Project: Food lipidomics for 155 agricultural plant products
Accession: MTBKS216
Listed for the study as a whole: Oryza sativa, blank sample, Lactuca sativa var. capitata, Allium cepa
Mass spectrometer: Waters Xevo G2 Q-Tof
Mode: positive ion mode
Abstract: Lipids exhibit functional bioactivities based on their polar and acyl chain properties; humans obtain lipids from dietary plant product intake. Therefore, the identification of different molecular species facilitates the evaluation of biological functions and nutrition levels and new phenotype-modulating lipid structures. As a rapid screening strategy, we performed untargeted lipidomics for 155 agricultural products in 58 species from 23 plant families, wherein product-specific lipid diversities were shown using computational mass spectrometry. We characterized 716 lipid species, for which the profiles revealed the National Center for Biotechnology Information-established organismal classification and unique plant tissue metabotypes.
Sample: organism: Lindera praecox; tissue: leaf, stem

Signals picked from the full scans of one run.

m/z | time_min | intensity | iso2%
839.6739 | 5.92 | 1.0e3 | -
813.6575 | 5.92 | 8.7e2 | -
147.0447 | 5.92 | 6.6e2 | -
895.5422 | 5.92 | 6.4e2 | -
692.6644 | 5.92 | 3.1e2 | -
535.4310 | 5.94 | 1.5e3 | -
840.6778 | 5.94 | 1.2e3 | -
876.6830 | 5.94 | 7.4e2 | -
427.3782 | 5.94 | 6.1e2 | -
780.5570 | 5.94 | 5.8e2 | -
1026.8183 | 5.94 | 3.3e2 | -
924.7647 | 5.94 | 2.8e2 | -
273.2580 | 5.96 | 1.7e3 | -
840.6627 | 5.96 | 8.2e2 | -
554.4545 | 5.96 | 6.9e2 | -
895.5583 | 5.96 | 6.1e2 | -
792.6714 | 5.96 | 5.0e2 | -
997.7904 | 5.96 | 4.9e2 | -
745.5877 | 5.96 | 4.1e2 | -
912.7269 | 5.97 | 1.4e3 | -
559.4722 | 5.97 | 1.4e3 | -
691.5143 | 5.97 | 1.0e3 | -
149.9339 | 5.97 | 6.9e2 | -
188.9595 | 5.97 | 6.4e2 | -
956.7459 | 5.97 | 5.9e2 | -
801.6617 | 5.97 | 4.5e2 | -
674.6191 | 5.97 | 4.0e2 | -
763.5922 | 5.97 | 3.6e2 | -
1028.7757 | 6.00 | 1.7e3 | -
758.5889 | 6.00 | 7.4e2 | -
692.5315 | 6.00 | 7.2e2 | -
759.5719 | 6.00 | 6.9e2 | -
788.6070 | 6.00 | 6.8e2 | -
666.5319 | 6.00 | 5.8e2 | -
203.1821 | 6.00 | 5.6e2 | -
886.7201 | 6.00 | 5.1e2 | -
163.1474 | 6.00 | 4.2e2 | -
151.0783 | 6.00 | 3.2e2 | -
912.7086 | 6.03 | 1.8e3 | -
898.7061 | 6.03 | 8.6e2 | -
